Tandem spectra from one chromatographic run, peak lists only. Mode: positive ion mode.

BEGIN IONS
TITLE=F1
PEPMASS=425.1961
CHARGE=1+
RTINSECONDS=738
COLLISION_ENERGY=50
68.0118 34
164.8040 38
219.0704 100
278.1411 51
373.8265 39
END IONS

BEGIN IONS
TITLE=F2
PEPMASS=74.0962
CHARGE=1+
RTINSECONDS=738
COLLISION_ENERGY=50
46.0650 10
74.0964 100
END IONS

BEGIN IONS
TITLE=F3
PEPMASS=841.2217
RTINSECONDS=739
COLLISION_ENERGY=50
662.7447 100
END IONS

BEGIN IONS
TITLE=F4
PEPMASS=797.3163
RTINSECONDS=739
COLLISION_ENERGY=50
752.1769 100
END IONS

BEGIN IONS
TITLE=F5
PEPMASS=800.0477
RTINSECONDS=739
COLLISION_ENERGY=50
110.0714 100
233.9859 58
282.7887 53
300.8715 53
321.7071 55
END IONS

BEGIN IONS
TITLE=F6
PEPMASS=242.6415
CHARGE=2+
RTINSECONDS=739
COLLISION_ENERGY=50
58.0651 61
67.0544 24
74.0237 18
84.0806 100
88.0391 66
98.0782 19
116.0347 10
128.1069 8
134.0451 20
153.6133 24
185.1280 21
195.1494 14
197.6459 10
228.4337 6
234.1296 7
240.1706 49
242.6419 22
306.2185 25
308.1267 6
334.2125 11
351.2404 13
369.2508 18
END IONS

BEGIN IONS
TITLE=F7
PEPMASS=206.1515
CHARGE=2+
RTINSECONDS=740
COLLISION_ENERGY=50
53.5480 10
58.0651 22
70.0652 17
84.0810 25
115.6116 8
120.1912 8
206.1524 100
261.0434 8
284.3419 9
346.8067 9
405.3439 9
END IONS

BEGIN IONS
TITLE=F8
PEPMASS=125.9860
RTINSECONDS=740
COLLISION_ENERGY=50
50.7217 51
51.7952 54
53.6671 58
81.2247 55
82.4544 59
83.2946 55
85.8542 53
86.8873 53
94.1537 60
108.0447 100
END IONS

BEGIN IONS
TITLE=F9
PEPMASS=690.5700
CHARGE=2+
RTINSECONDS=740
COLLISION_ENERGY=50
228.4232 92
254.3371 82
296.8902 89
646.8384 100
END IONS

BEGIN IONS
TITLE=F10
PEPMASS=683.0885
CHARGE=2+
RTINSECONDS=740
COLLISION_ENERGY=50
232.1952 84
296.2996 100
END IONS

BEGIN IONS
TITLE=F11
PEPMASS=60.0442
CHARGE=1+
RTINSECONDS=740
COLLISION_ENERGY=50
42.0338 3
43.0178 36
54.6399 1
60.0443 100
END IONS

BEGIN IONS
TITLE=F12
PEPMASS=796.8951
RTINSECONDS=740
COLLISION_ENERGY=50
973.1119 97
988.2571 100
END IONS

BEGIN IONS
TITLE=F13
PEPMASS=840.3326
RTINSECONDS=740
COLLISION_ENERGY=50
107.1236 73
110.0713 100
142.9821 68
367.4162 80
416.3900 70
829.4828 82
END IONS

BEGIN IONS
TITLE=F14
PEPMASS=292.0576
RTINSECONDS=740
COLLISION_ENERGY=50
80.0493 100
97.0286 39
122.7071 18
181.3354 15
262.0300 14
END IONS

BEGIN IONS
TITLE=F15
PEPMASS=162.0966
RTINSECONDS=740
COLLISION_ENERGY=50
87.0736 13
98.0616 8
100.0770 7
115.0879 100
162.0966 12
END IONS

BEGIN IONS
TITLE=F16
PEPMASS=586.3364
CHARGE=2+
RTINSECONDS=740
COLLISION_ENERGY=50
129.1023 75
141.1022 59
185.1650 100
436.7458 96
END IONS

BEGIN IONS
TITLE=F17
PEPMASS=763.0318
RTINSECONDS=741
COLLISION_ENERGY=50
94.5863 63
112.9898 55
136.0616 74
228.4317 85
287.9569 100
END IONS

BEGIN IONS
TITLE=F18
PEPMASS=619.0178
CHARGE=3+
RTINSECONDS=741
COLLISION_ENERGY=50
167.1495 72
178.5211 83
185.1642 75
228.4294 91
423.9022 81
451.3773 100
498.7580 89
1122.5077 93
END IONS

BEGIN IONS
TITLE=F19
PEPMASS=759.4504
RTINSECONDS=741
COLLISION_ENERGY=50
110.0711 100
171.6906 53
244.9467 62
425.0029 62
END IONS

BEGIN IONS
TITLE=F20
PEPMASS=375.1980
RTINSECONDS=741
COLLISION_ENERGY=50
55.0613 72
70.0651 100
228.2217 77
306.7758 78
321.8860 73
END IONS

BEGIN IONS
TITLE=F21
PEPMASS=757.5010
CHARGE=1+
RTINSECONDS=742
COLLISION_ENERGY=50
84.0805 62
86.0963 46
110.0713 100
120.0811 26
495.3974 31
543.8543 34
649.0489 33
END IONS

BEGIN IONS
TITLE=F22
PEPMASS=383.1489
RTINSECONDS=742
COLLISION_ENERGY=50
58.0347 72
64.0334 77
127.0324 87
321.7321 100
END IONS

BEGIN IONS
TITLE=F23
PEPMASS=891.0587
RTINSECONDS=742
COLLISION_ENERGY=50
891.0107 100
1135.6002 83
1273.6486 92
END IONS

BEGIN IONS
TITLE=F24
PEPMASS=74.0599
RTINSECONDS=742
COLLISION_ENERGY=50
46.0650 100
74.0605 8
END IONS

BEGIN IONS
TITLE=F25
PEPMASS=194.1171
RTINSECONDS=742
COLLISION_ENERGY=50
58.0652 31
107.0492 28
135.0439 100
194.1172 43
END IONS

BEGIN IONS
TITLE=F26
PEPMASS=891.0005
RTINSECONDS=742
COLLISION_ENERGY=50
888.4114 100
END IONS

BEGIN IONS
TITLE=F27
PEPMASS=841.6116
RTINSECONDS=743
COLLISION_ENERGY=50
1072.9177 81
5457.5425 100
END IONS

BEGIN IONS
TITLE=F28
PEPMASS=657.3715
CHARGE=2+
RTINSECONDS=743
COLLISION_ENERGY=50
185.1652 100
392.0282 67
996.3381 80
1262.6715 77
END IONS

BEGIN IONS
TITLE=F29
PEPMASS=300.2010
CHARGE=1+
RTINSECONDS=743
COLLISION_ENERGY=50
55.3073 98
56.3126 100
166.7740 97
END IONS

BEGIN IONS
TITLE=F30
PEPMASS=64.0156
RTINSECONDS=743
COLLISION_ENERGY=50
50.1620 100
END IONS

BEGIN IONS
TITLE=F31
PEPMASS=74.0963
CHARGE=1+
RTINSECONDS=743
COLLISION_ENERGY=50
46.0651 11
74.0964 100
END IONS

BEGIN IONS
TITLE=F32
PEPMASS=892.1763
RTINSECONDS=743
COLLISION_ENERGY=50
110.0713 100
120.0809 46
261.2970 55
313.2905 49
395.2620 52
601.6481 48
847.9095 49
END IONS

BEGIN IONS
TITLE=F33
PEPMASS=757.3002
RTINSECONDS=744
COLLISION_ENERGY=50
84.0806 50
86.0967 81
104.0960 36
110.0712 100
185.8048 42
355.6611 39
376.9124 42
END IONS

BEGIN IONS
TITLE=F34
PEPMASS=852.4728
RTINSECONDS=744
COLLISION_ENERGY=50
110.0713 100
129.1024 43
256.1981 39
389.2397 54
527.8519 37
841.9266 43
END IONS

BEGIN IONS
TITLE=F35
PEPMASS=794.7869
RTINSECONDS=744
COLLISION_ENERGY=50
87.5195 80
113.9984 100
121.3133 73
133.9840 79
END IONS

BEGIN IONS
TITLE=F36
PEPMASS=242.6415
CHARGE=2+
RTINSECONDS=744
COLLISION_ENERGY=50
58.0650 58
67.0542 22
70.0652 6
74.0235 15
84.0806 100
88.0392 64
98.0782 12
116.0344 9
128.1074 11
134.0446 24
153.6122 30
176.1233 8
185.1284 25
195.1489 14
197.6441 10
234.1282 10
240.1704 59
242.6419 38
306.2179 33
334.2130 12
351.2401 18
369.2491 21
END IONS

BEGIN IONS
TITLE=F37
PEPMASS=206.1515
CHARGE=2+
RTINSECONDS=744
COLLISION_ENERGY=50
50.4858 13
51.9476 12
54.0252 11
58.0651 34
58.2266 12
70.0653 11
84.0810 41
92.5616 11
94.6235 13
94.6391 11
101.6904 14
109.8132 10
206.1519 100
235.4227 11
241.1566 19
328.0758 13
END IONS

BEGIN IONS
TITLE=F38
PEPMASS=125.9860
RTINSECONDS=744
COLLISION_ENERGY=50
64.8281 80
84.9601 92
88.9269 85
108.0445 100
END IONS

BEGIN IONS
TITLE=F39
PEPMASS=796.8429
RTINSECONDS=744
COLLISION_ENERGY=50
401.8115 100
END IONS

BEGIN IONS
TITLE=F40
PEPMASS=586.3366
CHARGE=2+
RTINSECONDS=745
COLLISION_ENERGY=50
129.1024 56
133.8738 25
141.1028 32
145.0412 26
147.1124 27
185.0929 29
185.1652 100
213.1595 38
436.7452 36
472.0020 32
872.4949 48
959.4933 36
END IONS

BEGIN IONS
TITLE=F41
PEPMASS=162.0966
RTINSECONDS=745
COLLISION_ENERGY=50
40.3629 9
41.3041 11
43.0920 9
67.8048 10
106.3703 10
113.4887 11
115.0879 100
145.3645 10
162.0969 14
END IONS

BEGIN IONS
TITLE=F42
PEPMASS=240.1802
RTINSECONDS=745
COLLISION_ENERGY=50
55.7403 98
57.8751 94
62.7946 97
75.6971 83
151.3679 86
189.4951 100
END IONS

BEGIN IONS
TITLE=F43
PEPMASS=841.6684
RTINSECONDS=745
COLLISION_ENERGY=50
798.8113 100
END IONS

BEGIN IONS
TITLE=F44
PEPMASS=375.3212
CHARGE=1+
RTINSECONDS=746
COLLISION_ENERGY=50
55.7759 90
56.7395 91
59.5986 83
122.6302 89
289.2539 100
298.0704 100
END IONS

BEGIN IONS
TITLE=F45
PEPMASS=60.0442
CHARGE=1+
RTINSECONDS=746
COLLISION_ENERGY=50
42.0338 3
43.0178 35
60.0443 100
END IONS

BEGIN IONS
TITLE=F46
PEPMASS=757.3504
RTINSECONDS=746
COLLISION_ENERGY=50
84.0808 100
86.0963 74
103.1270 34
110.0714 98
120.0807 40
154.9538 31
369.3648 31
436.8338 29
465.7333 31
617.7170 32
END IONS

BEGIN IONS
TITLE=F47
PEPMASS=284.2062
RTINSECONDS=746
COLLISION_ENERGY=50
60.8577 83
74.5925 70
76.1305 73
99.9253 78
189.1848 73
195.8604 92
228.4213 100
END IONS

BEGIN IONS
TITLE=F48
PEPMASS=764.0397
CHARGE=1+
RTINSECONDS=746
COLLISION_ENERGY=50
90.0802 20
136.0617 100
283.9623 33
529.5725 21
END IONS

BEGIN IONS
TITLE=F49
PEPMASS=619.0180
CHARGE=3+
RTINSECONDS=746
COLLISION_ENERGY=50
233.2773 79
266.7379 100
344.7644 74
494.4839 87
537.8168 89
1122.4906 99
END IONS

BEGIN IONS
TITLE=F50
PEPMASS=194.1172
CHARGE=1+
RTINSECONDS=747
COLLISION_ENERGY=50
58.0651 25
107.0491 28
135.0441 100
194.1179 62
END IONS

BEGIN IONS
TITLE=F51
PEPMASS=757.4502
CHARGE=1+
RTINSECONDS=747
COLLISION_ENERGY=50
84.0808 44
86.0968 58
110.0713 100
129.1029 35
192.8460 35
453.8094 29
END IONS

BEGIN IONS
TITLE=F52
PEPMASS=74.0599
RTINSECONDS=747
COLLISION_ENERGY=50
46.0651 100
END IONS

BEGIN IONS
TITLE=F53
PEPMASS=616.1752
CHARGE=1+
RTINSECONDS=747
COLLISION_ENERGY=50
114.9391 17
371.3828 17
483.1304 17
497.1460 59
498.1476 100
557.1624 89
589.5344 16
616.1729 97
END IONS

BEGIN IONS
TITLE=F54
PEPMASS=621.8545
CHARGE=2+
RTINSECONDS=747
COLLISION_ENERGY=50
132.2191 100
156.3328 80
228.4276 94
263.0801 81
1126.4376 85
END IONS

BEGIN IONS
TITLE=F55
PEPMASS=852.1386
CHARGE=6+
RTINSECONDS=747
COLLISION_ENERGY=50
503.0647 85
559.5317 91
1871.4248 89
2445.2769 100
END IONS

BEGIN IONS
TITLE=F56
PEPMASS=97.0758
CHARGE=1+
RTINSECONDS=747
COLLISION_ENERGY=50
65.9437 10
97.0758 100
END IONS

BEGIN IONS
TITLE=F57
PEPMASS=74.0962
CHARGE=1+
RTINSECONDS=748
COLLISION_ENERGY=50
46.0651 10
74.0964 100
END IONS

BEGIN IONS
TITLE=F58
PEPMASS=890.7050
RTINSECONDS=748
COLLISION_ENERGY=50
654.3587 96
726.3876 85
767.4294 100
797.1443 85
END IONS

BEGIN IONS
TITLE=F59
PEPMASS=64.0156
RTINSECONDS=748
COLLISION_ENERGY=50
40.8321 94
43.1270 85
43.3606 100
44.3211 84
45.5472 83
46.3726 92
46.7472 88
47.8090 94
48.0747 81
49.0890 91
51.6830 89
52.4349 88
53.5219 93
55.5250 85
END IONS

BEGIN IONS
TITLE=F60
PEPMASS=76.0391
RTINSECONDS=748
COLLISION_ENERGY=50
42.5775 98
43.3329 100
END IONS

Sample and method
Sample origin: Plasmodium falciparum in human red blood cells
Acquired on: Thermo Orbitrap Exploris 240
This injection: treatment: vehicle (DMSO); health: infected; strain: PfD7-GFP; material: red blood cells; time: 12 h; chromatography: HILIC; Atlantis Premier BEH Z-HILIC (100 x 2.1mm, 1.7um)
Data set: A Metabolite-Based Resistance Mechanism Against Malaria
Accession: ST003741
